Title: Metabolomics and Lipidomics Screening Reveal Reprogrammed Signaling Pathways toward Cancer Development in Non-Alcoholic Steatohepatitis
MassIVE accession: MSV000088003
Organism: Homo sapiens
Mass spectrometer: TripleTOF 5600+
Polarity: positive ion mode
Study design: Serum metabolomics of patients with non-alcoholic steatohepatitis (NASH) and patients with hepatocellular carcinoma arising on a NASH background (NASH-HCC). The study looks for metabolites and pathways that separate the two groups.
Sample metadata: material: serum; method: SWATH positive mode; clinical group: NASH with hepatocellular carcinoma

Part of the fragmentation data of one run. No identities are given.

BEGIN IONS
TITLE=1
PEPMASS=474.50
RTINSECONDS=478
86.058 3
87.042 4
89.058 17
131.069 3
133.085 39
134.089 5
147.066 4
175.097 4
177.111 22
178.116 3
207.030 3
221.087 3
221.138 7
239.151 3
265.164 5
283.176 3
309.192 3
341.020 8
342.021 3
353.216 3
369.120 3
371.226 4
415.256 6
429.087 6
430.090 3
445.117 7
445.264 8
446.128 4
453.210 11
454.286 9
454.790 4
455.249 8
459.280 100
460.286 36
461.288 9
472.276 3
END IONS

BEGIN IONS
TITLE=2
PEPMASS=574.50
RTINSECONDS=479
87.044 3
89.060 7
133.086 16
155.071 8
173.081 3
175.097 3
177.112 7
195.123 4
199.096 3
239.148 3
243.123 4
261.135 5
287.149 4
305.158 7
349.185 6
393.209 3
455.247 5
499.273 6
543.301 93
544.305 40
545.307 11
557.271 4
558.286 4
560.327 66
561.330 40
562.335 15
563.333 4
564.341 4
565.282 100
566.288 29
567.284 9
568.294 3
569.256 3
570.363 4
571.363 3
572.349 3
END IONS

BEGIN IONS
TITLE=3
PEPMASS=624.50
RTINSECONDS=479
120.078 19
284.085 15
302.097 17
355.068 17
403.157 13
431.156 21
445.252 50
544.235 12
574.290 52
575.296 15
586.357 13
587.329 21
588.370 30
601.344 16
603.791 100
604.297 98
604.796 34
605.341 34
605.835 13
606.347 16
608.346 15
609.307 21
610.180 23
610.356 62
611.186 16
611.354 26
612.185 14
612.350 14
614.782 45
615.284 52
615.784 12
616.324 26
620.357 18
622.765 33
END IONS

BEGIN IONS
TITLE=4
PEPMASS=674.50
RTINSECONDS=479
445.250 50
574.297 51
641.892 66
642.392 69
642.895 41
645.328 100
646.333 46
649.360 30
649.890 42
650.388 45
650.887 35
651.280 48
652.363 40
652.814 71
652.878 25
653.309 44
653.378 42
654.339 30
655.406 25
657.287 30
660.872 51
661.375 43
663.360 34
664.361 43
666.377 40
668.373 32
671.872 29
672.373 31
END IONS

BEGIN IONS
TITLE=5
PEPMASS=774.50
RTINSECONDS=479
645.330 3
750.415 2
751.404 3
751.956 2
752.315 51
752.511 2
752.817 100
752.966 2
753.317 23
753.462 4
753.820 13
754.320 4
754.429 4
755.322 11
755.820 7
756.317 5
760.455 3
760.969 2
761.468 2
763.304 13
763.809 13
764.306 7
764.818 2
765.337 5
766.315 5
766.808 2
768.858 14
769.359 12
769.857 7
770.351 5
771.339 12
771.791 6
772.292 4
772.360 3
END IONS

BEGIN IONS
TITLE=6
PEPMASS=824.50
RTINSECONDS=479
645.330 24
793.270 18
796.493 79
797.490 43
803.293 23
803.990 17
804.271 22
804.970 19
805.315 16
806.463 18
807.465 44
807.996 19
808.488 80
808.836 96
808.999 41
809.325 77
809.497 66
809.835 27
810.002 17
810.360 32
810.505 93
811.501 48
812.495 28
815.468 21
815.987 29
816.501 33
817.013 21
817.482 18
818.473 100
819.481 57
819.826 21
820.332 22
820.493 35
821.357 17
821.463 30
822.511 18
END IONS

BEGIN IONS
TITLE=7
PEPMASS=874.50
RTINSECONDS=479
733.323 22
822.490 17
834.464 18
850.477 18
851.492 24
852.392 18
852.503 41
853.524 17
854.458 57
854.977 20
855.486 33
858.475 30
859.495 19
860.000 18
860.492 67
860.996 26
861.348 18
861.478 27
861.982 23
862.482 51
863.006 32
863.427 18
863.521 53
864.036 30
864.471 100
865.020 25
865.475 64
866.465 40
867.356 17
867.508 21
868.480 25
870.486 18
871.523 21
872.034 31
872.521 20
874.504 25
END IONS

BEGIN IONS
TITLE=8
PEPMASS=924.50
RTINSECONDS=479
733.842 16
847.496 19
901.291 15
901.510 30
902.037 15
902.507 34
903.518 29
904.033 21
904.504 33
905.485 80
905.552 26
906.484 48
906.552 24
907.558 100
908.486 31
908.568 24
909.035 26
909.517 18
910.505 21
911.516 26
914.469 25
914.860 15
915.541 28
916.034 23
916.537 15
917.492 15
918.457 18
918.547 15
919.564 49
920.574 33
921.092 17
921.180 16
921.556 26
922.182 27
922.543 18
924.489 26
END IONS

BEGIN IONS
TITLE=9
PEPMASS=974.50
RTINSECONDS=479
733.329 46
733.831 37
734.336 13
744.328 18
752.308 13
752.814 13
763.315 12
919.563 15
948.145 10
949.576 10
950.575 13
951.028 19
951.403 100
952.413 47
953.417 14
953.506 23
954.534 12
957.560 11
958.076 12
959.547 70
960.560 37
961.537 27
961.980 12
963.533 18
964.588 11
965.568 17
966.523 20
968.047 12
968.192 10
968.475 12
969.564 10
970.084 20
971.365 13
971.551 75
972.320 11
972.557 36
END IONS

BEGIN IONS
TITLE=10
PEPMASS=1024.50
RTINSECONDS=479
752.822 5
763.297 3
764.318 3
965.580 3
1001.062 3
1001.552 8
1002.569 6
1003.065 3
1003.464 3
1003.549 21
1004.503 3
1004.579 8
1005.114 3
1005.553 16
1006.555 6
1006.937 3
1007.578 4
1008.562 3
1009.514 7
1010.527 3
1013.580 5
1014.466 5
1014.611 3
1015.564 4
1016.023 3
1016.586 3
1017.549 6
1017.618 4
1018.633 4
1019.560 13
1020.520 100
1021.098 3
1021.517 60
1022.519 23
END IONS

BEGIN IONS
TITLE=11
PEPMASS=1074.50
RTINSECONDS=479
804.260 15
824.230 13
1026.541 16
1054.588 32
1055.020 11
1055.608 17
1056.262 22
1056.602 99
1057.099 19
1057.613 53
1058.119 12
1058.367 12
1058.517 15
1058.587 15
1058.665 11
1059.473 19
1060.510 13
1060.630 63
1061.623 25
1062.645 18
1063.444 11
1065.450 12
1070.617 100
1071.631 61
1072.586 51
END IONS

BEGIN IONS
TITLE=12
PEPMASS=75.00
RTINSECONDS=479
53.001 14
53.037 9
55.052 4
59.048 100
60.043 7
60.060 3
60.080 4
60.985 3
61.033 17
65.042 6
69.043 19
70.064 4
72.080 3
END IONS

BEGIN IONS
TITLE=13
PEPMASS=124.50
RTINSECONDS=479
55.055 8
58.066 69
59.049 35
59.071 22
65.039 27
67.054 7
69.070 6
70.066 16
71.064 5
72.082 11
73.065 23
77.039 14
79.054 10
81.070 8
83.052 6
84.046 7
86.062 5
89.059 7
91.055 15
92.058 5
93.065 6
100.109 7
103.057 6
107.073 7
108.081 14
111.087 7
114.093 5
115.055 12
116.072 5
117.060 11
118.086 100
119.085 11
120.048 6
120.078 7
121.031 17
121.094 7
END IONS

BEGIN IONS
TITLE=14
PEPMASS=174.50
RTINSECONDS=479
55.055 23
70.065 43
73.065 36
77.039 24
84.962 21
85.029 21
91.055 33
93.058 19
103.044 20
105.075 35
107.052 26
107.085 21
115.055 35
117.073 39
120.081 18
121.102 21
128.052 47
128.109 25
129.071 21
130.090 44
132.082 20
135.045 67
135.104 25
142.078 18
143.118 30
146.063 74
149.025 100
149.060 18
157.098 54
159.111 20
160.096 26
162.114 94
163.041 37
163.123 21
165.082 32
170.097 32
END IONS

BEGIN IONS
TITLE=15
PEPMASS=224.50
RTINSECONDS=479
57.072 15
69.070 23
77.041 14
79.053 11
81.069 17
91.054 23
93.071 20
115.053 11
119.083 16
129.071 17
130.071 16
131.083 12
133.063 11
133.100 18
135.114 18
141.001 13
145.100 11
147.102 11
149.023 73
153.069 13
159.064 25
161.094 11
165.056 25
177.052 12
177.125 27
195.137 15
199.098 14
200.166 11
203.051 17
205.159 100
206.161 18
207.033 11
209.154 12
210.119 11
217.160 13
220.182 53
END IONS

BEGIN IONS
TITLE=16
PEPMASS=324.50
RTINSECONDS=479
111.116 28
121.065 22
133.086 41
149.034 37
175.093 29
176.096 23
195.122 22
197.926 28
199.168 21
251.155 21
265.166 21
283.179 26
289.109 21
289.219 21
295.125 25
297.138 28
299.198 19
301.138 100
302.140 32
303.121 21
304.198 49
305.100 25
305.150 43
307.171 30
307.258 22
309.085 24
311.190 25
312.197 21
313.165 29
314.138 40
315.141 32
316.174 22
317.112 24
317.153 31
319.159 28
321.129 24
END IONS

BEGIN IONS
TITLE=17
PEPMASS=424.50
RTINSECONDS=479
86.061 29
87.046 15
89.060 27
131.071 14
133.087 41
137.054 13
147.068 18
149.025 19
151.098 16
163.096 17
175.096 15
177.113 19
185.118 14
195.117 21
207.031 16
221.086 17
265.155 19
295.103 22
296.108 13
365.177 18
367.200 17
385.230 17
396.753 16
404.752 13
405.244 16
405.759 47
406.256 21
406.752 15
409.183 39
411.222 17
411.751 15
415.253 100
416.256 16
417.091 14
419.155 15
421.146 15
END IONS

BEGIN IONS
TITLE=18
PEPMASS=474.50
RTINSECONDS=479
86.059 3
87.043 2
89.058 20
131.069 4
133.085 36
134.087 4
147.066 3
175.094 3
177.111 23
178.116 2
195.115 2
221.137 8
265.164 6
295.102 2
309.188 4
327.199 3
341.016 9
371.227 4
415.254 6
429.088 5
445.121 7
445.261 7
446.121 4
447.123 3
453.209 10
454.213 3
454.286 8
454.789 4
455.246 8
459.187 3
459.280 100
460.285 43
461.288 11
462.284 3
472.275 3
END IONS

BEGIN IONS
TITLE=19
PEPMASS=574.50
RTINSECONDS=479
87.043 3
89.058 7
99.042 3
111.043 3
133.084 14
155.069 8
173.080 3
177.110 7
195.118 3
199.096 3
239.147 3
243.121 3
261.132 5
287.147 3
305.158 5
331.171 3
349.184 5
393.212 3
455.247 3
499.271 6
543.300 93
544.303 40
545.308 10
557.275 6
560.325 66
561.330 39
562.333 12
563.335 3
564.341 4
565.283 100
566.286 31
567.284 8
569.292 3
570.370 4
571.351 2
572.338 3
END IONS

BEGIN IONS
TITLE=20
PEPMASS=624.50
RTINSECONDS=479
120.080 11
355.067 15
403.159 13
445.251 32
574.296 32
575.289 12
586.354 14
586.865 15
587.330 21
588.373 31
589.375 14
594.355 14
594.857 12
601.357 14
603.792 97
604.295 100
604.794 35
605.345 35
605.846 14
606.335 21
608.361 12
609.308 20
610.185 20
610.357 51
611.182 16
611.356 28
612.187 11
613.330 10
614.786 33
615.282 42
616.340 18
617.340 13
619.880 11
620.362 13
622.369 11
622.769 24
END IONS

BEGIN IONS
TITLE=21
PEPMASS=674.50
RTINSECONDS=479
445.256 34
574.301 40
641.897 51
642.399 48
642.899 28
645.338 100
646.341 28
649.899 37
650.397 71
650.894 31
651.281 44
652.329 41
652.820 38
652.888 30
653.323 26
653.392 35
655.407 27
660.879 49
661.376 29
661.880 26
663.342 28
664.376 38
665.383 26
666.375 33
667.403 33
668.372 30
671.274 26
671.881 32
672.376 29
672.888 26
END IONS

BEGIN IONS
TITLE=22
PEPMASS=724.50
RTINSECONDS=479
187.070 12
242.076 14
389.129 21
445.250 52
446.149 9
446.253 12
543.168 10
561.176 17
574.294 51
575.293 18
632.304 14
632.800 10
645.330 100
646.334 43
647.329 11
690.234 13
697.428 13
697.932 11
705.427 14
705.926 9
707.396 12
708.246 24
709.253 10
710.406 14
711.404 10
715.351 11
721.423 14
END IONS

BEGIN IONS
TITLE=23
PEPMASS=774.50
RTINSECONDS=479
750.397 2
751.391 3
752.314 40
752.462 3
752.814 100
752.943 3
753.316 21
753.454 3
753.818 10
754.324 4
754.446 3
755.319 10
755.818 7
756.325 4
758.418 3
759.416 2
760.966 2
761.345 2
763.305 13
763.806 11
764.308 6
764.804 3
765.321 2
766.312 4
768.856 11
769.356 12
769.854 5
771.297 6
771.362 4
771.795 5
772.293 3
END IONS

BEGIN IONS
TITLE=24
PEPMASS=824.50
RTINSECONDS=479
796.498 19
800.963 17
801.256 25
801.764 16
803.307 32
804.277 29
804.466 25
805.300 32
806.442 27
807.272 15
807.486 22
807.991 24
808.497 86
808.830 76
808.999 22
809.332 71
809.501 41
809.826 35
810.504 51
811.501 25
814.450 16
814.872 15
815.255 18
815.472 16
815.989 34
816.469 28
816.990 22
817.489 21
818.480 100
819.485 32
819.837 17
820.322 17
820.481 33
821.494 18
822.368 17
822.497 16
END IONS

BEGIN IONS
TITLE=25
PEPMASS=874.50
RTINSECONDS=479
733.332 42
826.221 28
834.568 27
836.479 32
838.495 33
843.022 30
850.473 47
852.272 29
852.523 58
853.469 28
854.470 28
854.984 30
855.468 49
855.984 35
856.507 31
857.470 29
858.489 38
859.523 28
859.997 38
860.491 91
861.491 42
862.503 64
863.036 32
863.374 37
863.526 65
864.033 45
864.459 66
864.517 100
865.033 49
865.461 67
865.532 25
866.483 62
869.375 29
871.012 31
871.531 43
872.016 35
END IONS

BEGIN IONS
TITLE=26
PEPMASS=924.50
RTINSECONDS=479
733.327 24
733.837 27
894.530 25
901.513 19
902.002 28
902.502 48
903.021 19
903.493 43
904.511 35
905.491 100
906.012 17
906.500 63
907.507 35
907.574 92
908.266 23
908.551 74
909.457 23
910.015 32
910.498 26
911.014 22
911.494 20
914.187 28
914.409 19
914.499 28
915.547 25
916.541 23
917.526 23
918.026 22
918.483 20
918.554 17
919.067 18
919.579 54
920.339 21
920.568 37
921.552 29
922.544 47
END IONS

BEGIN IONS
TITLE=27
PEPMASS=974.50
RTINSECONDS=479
733.338 36
733.836 22
734.336 10
752.816 11
918.050 10
919.561 13
920.539 10
950.573 16
951.406 92
952.420 50
953.429 22
953.536 20
954.014 11
954.521 24
958.506 12
958.939 11
959.551 100
960.559 37
961.529 53
962.545 14
963.496 11
965.530 11
965.601 12
966.572 12
967.520 16
967.594 10
967.859 13
968.021 10
968.511 13
968.865 17
969.516 20
970.521 14
971.468 12
971.553 67
972.559 41
END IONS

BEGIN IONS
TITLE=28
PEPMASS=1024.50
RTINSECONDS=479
753.329 3
771.792 4
774.289 3
1001.555 13
1002.568 9
1003.109 5
1003.552 28
1004.571 16
1005.082 4
1005.552 20
1006.564 13
1007.550 8
1008.397 3
1008.534 6
1009.431 3
1009.497 4
1011.491 4
1012.554 3
1013.577 6
1014.592 5
1015.096 3
1015.576 3
1016.589 7
1017.116 4
1017.488 3
1017.591 10
1018.062 3
1018.629 12
1019.058 3
1019.578 11
1019.648 3
1020.523 100
1021.406 3
1021.522 55
1022.096 3
1022.521 26
END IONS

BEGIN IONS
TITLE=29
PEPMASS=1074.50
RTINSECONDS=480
1045.044 9
1051.359 10
1051.579 9
1053.435 11
1054.583 24
1055.579 21
1055.663 13
1056.611 63
1057.612 43
1058.458 32
1058.600 12
1059.598 25
1060.637 38
1061.635 25
1062.663 10
1063.506 10
1063.675 11
1064.596 13
1069.137 10
1070.631 100
1071.225 9
1071.634 31
1072.612 27
END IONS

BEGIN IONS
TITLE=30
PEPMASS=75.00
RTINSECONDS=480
51.024 8
53.002 10
53.040 9
55.053 15
57.058 9
58.025 6
59.049 100
60.044 6
60.057 2
60.082 4
61.029 12
69.043 23
70.066 18
72.079 6
73.064 13
END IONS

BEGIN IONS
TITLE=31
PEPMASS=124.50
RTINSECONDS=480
51.024 9
55.054 12
58.065 58
59.050 31
59.073 20
61.039 9
65.038 26
67.053 7
69.071 10
70.065 23
72.081 11
73.065 23
77.040 16
79.056 5
81.070 6
83.049 5
86.063 6
90.062 6
91.056 17
93.059 10
95.056 6
102.053 11
104.110 8
106.065 8
107.071 11
109.014 9
111.080 6
114.089 14
116.064 8
117.072 12
118.087 100
119.089 9
120.082 9
121.030 17
121.080 8
122.096 9
END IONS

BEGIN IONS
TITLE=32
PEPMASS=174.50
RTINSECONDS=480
59.050 26
65.037 17
70.066 27
73.065 29
77.039 16
79.056 17
81.071 19
84.959 17
91.054 28
93.071 24
95.086 20
105.070 21
107.048 16
107.080 21
117.071 29
128.049 45
131.088 19
133.064 21
135.044 65
135.100 26
141.072 16
141.958 16
146.061 61
149.024 75
151.108 17
152.073 19
157.095 41
158.097 21
160.092 20
162.111 100
163.037 28
163.115 24
164.145 18
169.117 19
170.104 25
171.107 20
END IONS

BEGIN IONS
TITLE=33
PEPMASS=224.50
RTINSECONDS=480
69.070 23
79.053 11
91.055 22
93.069 24
117.070 13
120.079 14
121.066 18
127.119 13
129.067 24
133.099 16
135.079 12
141.005 14
145.101 16
148.094 11
149.024 92
152.063 12
155.071 11
159.067 29
165.058 21
173.082 15
175.077 12
177.054 11
177.131 13
193.103 12
195.136 13
201.072 13
203.057 23
204.073 12
205.160 100
210.113 12
214.090 25
217.109 28
219.175 16
220.184 29
221.083 13
222.114 14
END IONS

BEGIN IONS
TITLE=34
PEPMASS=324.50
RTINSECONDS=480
86.058 40
89.058 42
111.117 46
133.086 55
145.071 37
155.065 36
163.102 33
164.087 36
177.111 36
185.112 37
189.090 42
197.927 61
199.168 45
205.086 58
248.152 44
256.164 37
265.122 35
269.188 44
283.167 52
300.099 35
301.135 100
302.134 51
302.203 40
303.142 35
303.231 56
304.203 78
305.162 34
311.190 36
315.105 34
316.165 57
317.117 57
317.184 34
319.140 68
321.122 41
321.174 41
321.906 46
END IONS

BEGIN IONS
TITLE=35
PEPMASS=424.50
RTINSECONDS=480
86.058 13
87.043 14
89.060 22
133.086 39
149.024 15
175.101 15
177.114 13
185.118 20
207.126 16
221.128 13
239.156 14
261.161 13
295.108 13
296.095 14
341.021 13
365.198 15
391.238 16
396.762 13
404.243 16
404.752 25
405.258 22
405.763 52
406.150 15
406.748 15
407.170 15
409.182 28
410.239 17
411.249 24
413.267 18
415.258 100
416.262 25
418.228 13
418.750 19
419.245 13
421.164 15
422.232 13
END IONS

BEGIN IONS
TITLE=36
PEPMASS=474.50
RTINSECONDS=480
86.061 3
87.045 3
89.060 18
131.071 3
133.087 40
134.089 3
147.065 5
175.098 5
177.113 23
178.117 2
195.118 2
221.087 3
221.140 8
265.165 6
283.178 3
309.196 3
327.203 3
341.021 8
353.224 3
371.232 5
415.261 7
429.091 4
445.124 10
445.270 6
446.125 3
453.212 9
454.287 9
454.788 7
455.252 7
459.284 100
460.288 41
461.290 11
465.279 2
467.190 3
471.260 2
472.287 3
END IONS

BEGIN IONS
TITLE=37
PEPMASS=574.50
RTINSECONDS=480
87.045 3
89.061 7
111.044 3
133.087 17
155.072 9
173.083 3
175.097 3
177.114 8
195.121 4
199.097 3
239.150 4
243.123 3
261.138 5
287.151 4
305.162 7
349.188 5
393.215 3
437.240 3
455.256 5
499.282 5
543.304 100
544.310 43
545.311 11
557.278 4
560.330 75
561.335 41
562.339 15
563.341 3
564.343 4
565.288 90
566.292 24
567.294 8
569.292 3
570.360 4
571.358 3
572.362 3
END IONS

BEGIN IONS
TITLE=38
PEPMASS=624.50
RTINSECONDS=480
355.072 15
431.156 13
445.253 29
544.244 10
574.297 35
575.305 13
587.335 12
588.358 18
601.286 12
601.365 11
602.368 15
603.798 87
604.305 100
604.801 31
605.348 29
605.844 19
606.346 16
608.344 14
609.320 22
610.185 20
610.362 50
611.187 14
611.360 21
614.787 40
615.290 40
615.791 11
616.337 11
616.842 13
617.349 13
618.350 11
619.352 10
620.364 16
622.780 25
END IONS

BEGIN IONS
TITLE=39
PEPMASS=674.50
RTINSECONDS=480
574.302 29
641.899 100
642.399 95
642.900 45
645.337 70
649.390 25
649.894 65
650.393 64
650.896 28
651.293 25
651.396 21
652.364 27
652.820 49
653.368 59
656.411 33
659.284 22
660.880 36
661.377 42
663.381 27
664.380 28
666.376 60
667.391 25
668.372 32
669.375 24
671.292 32
671.876 34
672.375 36
672.881 21
END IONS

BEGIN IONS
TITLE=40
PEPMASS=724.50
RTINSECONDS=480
175.117 8
187.072 12
242.079 14
389.131 19
445.253 49
446.153 10
446.254 12
543.166 12
561.178 16
574.295 47
575.297 18
632.304 13
645.334 100
646.335 38
647.340 10
686.808 9
690.235 14
697.431 12
697.930 10
705.425 15
705.930 13
707.408 9
708.249 25
710.410 14
715.341 10
716.413 9
721.415 18
722.424 10
END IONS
